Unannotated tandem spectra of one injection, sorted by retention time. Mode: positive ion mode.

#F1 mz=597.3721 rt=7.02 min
strong (>30%): 597.3730
medium (5-30%): 310.2799 309.2809 133.0829
weak (<5%): 595.3710 595.3337 594.8873 594.3578 535.3000 463.2475 387.1932 371.2103 353.2890 346.2126 323.7278 320.6792 310.3155 285.2702 279.2088 232.1304 183.2161 177.1092 134.0892 131.0694 127.0721 117.0512 83.0804 79.0548

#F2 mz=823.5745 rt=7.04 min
strong (>30%): 823.5756
weak (<5%): 821.6124 821.5478 820.8112 820.6490 820.5417 820.2980 819.5589 815.4883 803.5331 784.5027 766.5466 765.4249 636.3788 614.3753 547.3826 546.4279 520.9899 495.2624 493.3156 395.2938 339.2185 283.2546 229.1651 222.1350 204.9975 199.1324 128.1601

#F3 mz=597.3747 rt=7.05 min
strong (>30%): 597.3734
medium (5-30%): 310.2796 309.2796 133.0839
weak (<5%): 595.4319 595.3634 594.8685 594.3528 586.8682 580.3552 412.3835 371.2335 367.7654 367.2171 315.2500 311.2873 283.1565 271.2677 264.2038 189.1089 184.0708 177.1181 175.1332 173.0997 149.1346 121.1076 89.0571 85.1009

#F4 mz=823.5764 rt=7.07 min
strong (>30%): 823.5746
weak (<5%): 821.5475 820.9964 820.6314 820.5418 819.6229 819.5410 819.4890 819.4103 766.5457 746.5419 736.3875 661.4101 567.2927 531.3361 509.2931 433.2842 397.0205 371.2188 369.2993 316.2943 309.2718 283.2767 203.0567 199.1880 147.1154 95.0858 89.0613

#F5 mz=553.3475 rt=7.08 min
strong (>30%): 553.3452
medium (5-30%): 550.3416 309.2759 210.1160 177.1111 133.0840 89.0602
weak (<5%): 551.4012 550.8499 550.8278 537.4361 530.2377 482.2335 399.7360 365.1825 347.2012 315.2900 315.2444 311.2853 310.2930 259.1436 255.1132 207.0539 186.1146 183.1134 109.1046 85.0927 81.0688

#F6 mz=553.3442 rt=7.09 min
strong (>30%): 553.3452 309.2833
medium (5-30%): 177.1102 133.0871 89.0593
weak (<5%): 551.3729 550.8705 550.8387 550.4135 550.3796 467.3268 437.2072 435.2515 433.2539 391.2407 357.2423 313.2899 310.2744 258.1567 251.0775 241.2508 236.1462 195.1250 192.1127 147.0874 127.1494 113.1313 107.0688

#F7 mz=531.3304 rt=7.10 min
strong (>30%): 531.3314
medium (5-30%): 529.3755 310.2816 309.2775 133.0854
weak (<5%): 529.4385 529.3303 528.3280 490.2738 487.3920 477.3409 443.2961 389.2408 387.6895 315.2881 305.1591 303.1794 286.2211 277.1317 264.2153 258.1739 242.1860 210.1143 207.0498 188.1163 177.1177 124.0804 89.0608

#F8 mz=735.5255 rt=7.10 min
strong (>30%): 735.5229
medium (5-30%): 732.4962
weak (<5%): 734.0197 733.4755 733.4409 732.5855 732.4266 731.5331 731.4803 731.4465 706.0072 676.1925 617.4736 606.8692 575.8445 543.1199 399.1555 386.2025 279.1700 272.0120 211.0888 151.1059 146.9783 139.0803 132.9628 123.0435 99.1190 84.0882

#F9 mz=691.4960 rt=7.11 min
strong (>30%): 691.4973
weak (<5%): 689.4742 689.4275 688.9557 688.4583 670.3520 662.8333 653.7863 646.7776 636.4514 617.9362 576.8616 576.1879 524.2388 506.3565 488.8248 455.2742 379.3030 317.2280 301.7158 283.0240 215.1213 199.1006 184.0756 133.0845 99.1141 99.0810 99.0470

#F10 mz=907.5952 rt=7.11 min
strong (>30%): 907.5985
weak (<5%): 905.5811 904.6174 904.5666 903.5991 888.1387 881.5261 861.0175 812.4146 779.5309 759.8676 740.8474 724.9919 715.4508 709.1928 540.8473 524.3339 519.2809 481.2613 427.2068 406.2119 362.2548 349.1666 326.2490 305.0467 225.1078 219.0552 215.1252

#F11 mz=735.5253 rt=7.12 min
strong (>30%): 735.5231
weak (<5%): 733.9398 733.7886 733.4713 732.7330 732.4859 731.6518 731.5438 731.4952 729.9564 711.0179 695.1636 685.0034 681.3433 672.9469 666.3349 659.7708 597.3704 574.3670 539.8352 489.2874 465.7885 407.2119 354.0587 337.2019 243.1523 221.0877 147.1117

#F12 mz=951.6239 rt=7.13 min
strong (>30%): 951.6237
weak (<5%): 949.5903 948.5734 947.8735 928.8162 918.5070 916.5272 843.0013 802.2629 755.4346 669.3517 650.3574 635.2595 623.8321 621.3455 555.3366 540.8450 523.3201 521.1848 495.3975 433.1107 353.2656 351.2298 310.2909 301.1461 177.1056 173.0565 112.0484

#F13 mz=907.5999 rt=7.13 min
strong (>30%): 907.5983
weak (<5%): 905.6192 905.5068 905.2032 904.6426 903.6415 890.6607 879.9019 788.5499 784.7381 657.3914 656.0746 643.4432 619.9207 595.3701 525.2599 447.2497 441.3600 390.0472 378.1842 316.2048 311.2621 310.2906 309.2824 265.0363 215.1012 153.0863 89.0531

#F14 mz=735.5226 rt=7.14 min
strong (>30%): 735.5234
medium (5-30%): 732.4940
weak (<5%): 733.9170 733.5746 733.5051 732.4433 731.8721 731.4979 717.7858 679.4054 676.9845 672.4114 643.9921 626.7935 590.4133 569.3582 543.3762 542.2202 507.1743 409.0441 374.2784 371.2542 309.2375 302.0553 293.1382 250.1458 154.9416 99.0758

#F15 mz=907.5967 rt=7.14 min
strong (>30%): 907.5948
weak (<5%): 905.5762 905.4906 903.9058 903.6549 877.1846 876.9905 840.9358 819.5629 819.5139 796.7606 760.4384 711.3754 704.5771 697.3619 648.5443 625.3495 568.5129 491.9271 469.3011 357.0161 336.3300 321.1219 297.2020 284.2096 158.0083 141.1700 133.0874

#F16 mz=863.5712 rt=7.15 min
strong (>30%): 863.5719
weak (<5%): 862.0148 861.5087 860.5397 859.6017 859.5229 828.4226 826.5262 821.0767 773.1647 741.1089 700.4689 619.8871 553.2811 539.5659 539.4048 515.3219 510.2434 457.7478 397.4702 385.2221 361.3078 317.1772 313.0629 303.2276 283.2755 177.1197 89.0598

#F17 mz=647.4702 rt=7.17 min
strong (>30%): 647.4716
weak (<5%): 645.4385 645.3845 644.8754 644.4431 644.3926 644.0264 643.8957 643.4313 617.8979 613.4380 443.3494 355.1515 349.1816 309.2784 295.2808 290.2318 286.0347 267.1477 239.1521 203.1052 188.1185 185.0740 171.1057 151.0940 149.0879 113.9630 113.1273

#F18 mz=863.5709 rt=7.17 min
strong (>30%): 863.5701
weak (<5%): 861.5969 854.7424 820.6552 812.9677 775.5306 748.9753 746.0379 715.4340 706.4952 688.3778 627.8391 581.4016 581.3055 573.3203 570.3557 551.0841 523.3585 459.1871 356.8648 327.1993 315.2891 221.1373 194.1537 185.0682 155.1085 105.0681 89.0611

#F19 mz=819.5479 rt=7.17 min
strong (>30%): 819.5464
medium (5-30%): 816.4991
weak (<5%): 817.5283 816.8051 816.4229 815.5626 814.5806 805.9060 749.5106 746.3732 735.5316 650.4186 634.2839 540.3108 534.9745 517.3616 481.7553 462.9874 421.2156 345.1927 342.1868 331.1144 321.2454 221.1651 201.1030 170.0826 107.0943 89.0561

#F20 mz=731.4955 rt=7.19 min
strong (>30%): 731.4940
medium (5-30%): 728.4459 117.0915
weak (<5%): 729.4172 728.9557 699.4290 687.5506 678.6794 671.0762 625.1876 618.3990 611.3444 588.3460 587.3767 540.9985 531.3338 522.2996 484.3758 399.2881 366.1509 315.1354 289.1204 236.1356 227.1275 215.1205 205.1273 202.0738 141.1648

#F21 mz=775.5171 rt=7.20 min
strong (>30%): 775.5180
weak (<5%): 773.4797 773.1124 772.7916 772.4794 772.4148 760.4846 741.4719 707.4854 701.9550 660.8782 621.3978 559.8359 443.2719 419.9451 416.2437 362.2332 355.0397 348.2723 283.2463 277.1036 234.1342 215.1218 197.1162 135.1157 120.0261 89.0579 85.1006

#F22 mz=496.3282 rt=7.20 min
strong (>30%): 496.3333
medium (5-30%): 493.3210 407.8710 293.2278 113.1344 85.1002
weak (<5%): 493.8160 485.3396 481.7129 476.0913 463.2213 441.3197 415.2047 395.3539 394.3140 391.0329 311.2542 305.0178 287.0850 279.2066 265.2525 259.0772 191.1357 184.0696 143.0534 141.1666 139.0323 103.0765

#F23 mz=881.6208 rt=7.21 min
strong (>30%): 881.6161
medium (5-30%): 879.5852 878.5629
weak (<5%): 880.0650 879.9007 878.6644 875.2375 847.5359 840.5892 819.5421 763.0083 607.5198 605.4943 549.2277 522.2243 513.0087 493.2582 462.2686 385.2147 353.0483 339.1583 309.2787 308.7151 263.9043 254.9694 233.0671 200.9753 129.0892

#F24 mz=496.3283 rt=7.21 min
strong (>30%): 496.3283
medium (5-30%): 99.1142
weak (<5%): 493.9794 462.9793 442.3969 441.3350 437.1760 436.9792 425.3438 355.3676 330.7377 325.0393 310.2781 305.9710 289.2139 271.2620 232.1234 227.1259 225.1635 221.1256 194.1166 185.0757 177.1026 159.1098 131.1041 127.1520 109.0774 103.0707

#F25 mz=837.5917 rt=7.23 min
strong (>30%): 837.5936
weak (<5%): 835.6312 834.6932 834.5223 833.8231 833.5567 819.9413 810.0045 774.0732 754.5759 746.0121 717.5178 695.3583 653.4149 651.5288 612.4100 611.0535 555.8339 309.2794 307.2546 299.2289 284.2547 249.1139 164.0770 133.0869 128.1157 103.0376 95.0511

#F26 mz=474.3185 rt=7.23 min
strong (>30%): 474.3135
medium (5-30%): 472.3610 472.3278 471.5441 471.3646 471.3329 419.2323 251.0496 205.1409 83.0841 77.0028
weak (<5%): 471.8116 471.7466 471.4012 459.3504 453.3569 432.2172 405.2509 283.2605 239.0327 238.1481 219.8706 203.1821 191.1317 163.0983 161.1161 159.1187 85.1004

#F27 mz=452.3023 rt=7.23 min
strong (>30%): 452.3059
medium (5-30%): 449.7917 431.7788 421.2247 396.2466 327.1997 280.8430 254.9215 203.0523 195.1249 193.0996 163.1471 133.0866 122.1100 89.0565
weak (<5%): 388.2700 209.8781 147.1000

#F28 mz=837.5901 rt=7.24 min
strong (>30%): 837.5925
weak (<5%): 835.9794 835.5643 835.5036 834.4241 833.5597 833.5106 819.9644 804.3214 788.9836 728.9790 725.0327 713.9174 688.3388 668.4028 636.0474 608.9857 607.1984 540.8419 487.2167 401.1206 371.2032 343.3146 317.0454 309.3002 301.0867 275.0261 217.9936

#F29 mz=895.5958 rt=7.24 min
strong (>30%): 895.6027
medium (5-30%): 893.0713 89.0599
weak (<5%): 893.5265 893.3035 892.9738 892.5957 892.3399 841.0499 809.7927 791.1282 766.5411 749.3864 695.5983 655.0114 568.7776 519.3235 495.2497 310.2780 309.2785 288.1979 287.1371 273.1826 240.1595 221.1495 215.1345 175.0965 169.1607

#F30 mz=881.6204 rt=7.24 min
strong (>30%): 881.6168
weak (<5%): 879.1118 879.0493 878.4952 878.2272 878.0546 877.6078 877.4938 877.4417 865.5096 864.5519 862.1121 849.0316 819.4506 817.6541 719.9346 609.9296 609.3224 543.8262 513.3654 441.3466 323.2418 274.0952 261.2145 215.0808 189.0956 117.0899 95.0863

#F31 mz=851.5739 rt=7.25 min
strong (>30%): 851.5740
medium (5-30%): 849.5382 849.0391 848.5497
weak (<5%): 850.0360 847.6714 833.4777 833.4232 807.3288 787.4766 779.5671 779.4465 771.4874 762.0255 735.5526 642.4757 547.7690 467.3548 393.2970 309.2763 269.1905 253.1641 247.0531 242.1684 190.1655 184.0728 175.0010 87.0433

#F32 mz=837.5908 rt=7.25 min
strong (>30%): 837.5912
weak (<5%): 835.5137 835.4622 834.5355 833.2156 818.9868 775.5064 679.3636 612.8906 535.1371 534.7631 523.3483 520.3867 447.3613 428.3424 360.2003 345.2384 338.2364 335.2840 330.0627 319.2367 317.1913 234.1474 222.0173 205.1270 177.1118 146.0108 97.0956

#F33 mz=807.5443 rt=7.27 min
strong (>30%): 807.5491
weak (<5%): 805.5352 805.0152 804.5938 804.4952 803.5229 779.4736 765.8188 747.4539 730.4839 658.4368 651.4059 610.3134 598.3224 594.8889 571.2150 569.3727 569.3056 459.4015 379.1194 373.1616 307.2664 265.1680 241.1955 197.1240 187.0921 139.0747 124.1122

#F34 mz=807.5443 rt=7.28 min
strong (>30%): 807.5440
weak (<5%): 805.9976 805.4977 805.2689 805.0204 804.5071 803.5674 803.4963 803.4503 802.8387 802.5426 792.4619 788.5670 779.4774 771.2085 759.9409 749.5320 732.3652 691.5236 673.1780 557.2900 523.8842 437.0927 390.2155 283.2631 184.0712 168.1008 133.0666

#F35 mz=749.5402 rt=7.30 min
strong (>30%): 749.5383
medium (5-30%): 747.5278
weak (<5%): 747.4343 746.4494 745.4340 734.2625 730.9164 712.4648 703.4103 691.8721 690.5418 669.0980 635.0259 610.2675 602.1713 520.2460 469.3259 405.0179 396.2893 383.1366 332.1786 309.2812 283.2570 241.1451 215.1253 191.1736 165.1274 89.0568

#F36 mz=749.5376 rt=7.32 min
strong (>30%): 749.5412
weak (<5%): 747.9854 747.5349 747.4860 746.4944 744.4639 729.9628 724.0555 721.9009 721.4105 569.8765 541.3439 528.3481 439.3066 420.2282 411.3647 402.8976 370.2953 345.2179 309.2824 214.0955 209.0206 201.1106 177.0874 168.9630 145.0165 123.1161 90.0652

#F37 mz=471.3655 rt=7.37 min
strong (>30%): 471.3666
medium (5-30%): 469.3098
weak (<5%): 456.3696 455.3448 444.0053 430.1609 310.2771 309.2866 305.0403 297.1433 245.1555 213.0738 183.1191 177.1024 133.0866 89.0612

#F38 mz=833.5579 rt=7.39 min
strong (>30%): 833.5596
medium (5-30%): 309.2815
weak (<5%): 831.4659 830.8404 830.5318 812.5609 808.9805 744.2592 709.2590 702.3768 697.4089 593.2964 593.1912 529.1339 523.2874 449.2839 345.2312 317.0053 315.2233 310.2913 307.2618 276.9547 275.1953 222.8847 190.0939 163.1088 159.1076 89.0593

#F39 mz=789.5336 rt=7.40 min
strong (>30%): 789.5347
weak (<5%): 788.0114 786.5707 786.4903 785.9971 782.0092 773.4661 770.3738 767.3942 759.9516 737.4293 730.4688 715.9100 708.0154 648.4180 623.2618 605.5374 603.5256 497.3153 463.2219 311.2996 310.2829 309.2824 283.1603 229.1421 199.1296 133.0909 80.0521

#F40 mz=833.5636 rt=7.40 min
strong (>30%): 833.5626
medium (5-30%): 831.4903 796.5129 698.4125 309.2730
weak (<5%): 831.5794 831.3730 830.5181 830.0245 796.2020 792.1911 778.9653 778.3653 501.1842 428.1594 396.2787 358.0767 329.2917 327.1852 305.6877 304.0273 215.1310 182.1535 175.0950 152.0557 147.0434 123.0805 103.0784

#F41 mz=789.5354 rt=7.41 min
strong (>30%): 789.5308
weak (<5%): 787.5485 787.4786 786.4938 785.9778 785.5800 785.5232 785.4872 776.4344 694.1127 680.3947 604.5387 552.1644 544.3843 507.2749 459.2788 407.3204 387.1279 363.2044 299.1849 294.0376 265.2545 204.1078 185.0741 173.0808 153.1404 129.0886 99.1223

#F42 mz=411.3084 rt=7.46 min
strong (>30%): 411.3062
weak (<5%): 409.3512 409.2880 409.2538 409.1832 392.2342 391.2811 337.1173 331.2194 298.2733 285.2594 279.2310 256.8959 243.1645 225.1632 218.0021 197.1363 193.1896 185.0653 172.0829 132.9703 123.0408

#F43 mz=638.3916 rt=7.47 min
strong (>30%): 638.3918 635.9112 309.2808
medium (5-30%): 636.7491 636.4807 635.4680 635.4005 620.4416 617.1421 605.3547 601.4174 312.3020 311.2979 310.2805 283.2378 261.1218 221.1379 215.1330 215.1028 184.0749 170.1241 135.0992 133.0826 133.0640 97.1062 95.0853 89.0616 87.0817

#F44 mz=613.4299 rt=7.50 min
strong (>30%): 613.4291
weak (<5%): 611.3839 610.3853 609.7228 609.3752 602.4493 595.4764 587.6025 572.6888 551.3217 410.8940 331.1751 311.2965 310.2825 309.2805 265.2512 204.0196 184.0724 175.1264 135.1169

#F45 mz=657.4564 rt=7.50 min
strong (>30%): 657.4576
weak (<5%): 655.8910 655.4118 655.1571 654.9019 654.4184 651.9667 637.3892 620.8777 620.4169 563.8116 538.0632 509.2640 431.7586 377.7881 375.2009 313.2765 312.3044 309.2729 287.1464 259.1628 215.1259 198.1383 191.1818 185.1255 131.0816 103.0734 97.1021

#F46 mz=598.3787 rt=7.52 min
strong (>30%): 598.3802
medium (5-30%): 595.8699 595.4854 595.3737 594.8524 594.4006 554.8470 312.2917 311.2919 309.2735 241.2492 89.0570
weak (<5%): 596.3481 591.8918 578.4827 577.4224 577.3475 445.7721 389.0331 343.1830 313.2969 242.2778 175.0965 133.0872 113.1308 111.1131 87.0808 85.1026

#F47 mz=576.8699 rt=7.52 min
strong (>30%): 576.8689 574.4326 573.4360 311.3011
medium (5-30%): 575.3668 574.3583 573.8676 565.9116 556.5955 522.7408 505.3947 444.3181 417.1854 373.2168 367.1762 362.2097 357.1218 312.2982 311.2704 309.2808 298.1690 283.1757 133.0878 128.9550 124.0804 97.0654 89.0569 85.0360

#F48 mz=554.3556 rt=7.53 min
strong (>30%): 554.3572 311.2945
medium (5-30%): 552.3423 551.8876 551.3754 551.0140 550.8523 519.3118 518.3464 518.2798 503.5168 498.8051 497.3547 495.3397 491.2020 449.3813 447.2401 437.2896 314.3332 173.0837 133.0853 114.1369 97.1005 95.0960 90.0631 87.0801 87.0427 83.0831

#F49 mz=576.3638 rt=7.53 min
strong (>30%): 576.3670 574.4330 573.4304
medium (5-30%): 573.3470 526.6698 312.2978 311.2919 133.0880
weak (<5%): 574.1316 572.8541 544.2334 432.3246 431.2500 313.3146

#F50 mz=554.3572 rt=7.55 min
strong (>30%): 554.3610
medium (5-30%): 552.4122 552.3716 552.2529 550.4368 542.3090 377.2057 371.2183 312.3048 311.3006 309.2766 297.0832 279.1838 213.0844 210.9743 209.1417 195.1267 191.1241 177.1070 133.0803 97.0955 89.0602 87.0468
weak (<5%): 551.8631 286.2909 285.2782 257.2559 230.1182

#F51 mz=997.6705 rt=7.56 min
strong (>30%): 997.6678
weak (<5%): 995.5791 994.6469 993.7061 975.3959 862.0049 783.1475 768.6866 715.9338 713.4431 653.3416 585.9504 579.3259 553.8365 545.0770 523.2967 510.3198 483.2727 462.3393 437.3268 365.2759 323.7897 317.1924 271.0312 248.0937 241.1288 175.0978 140.9571
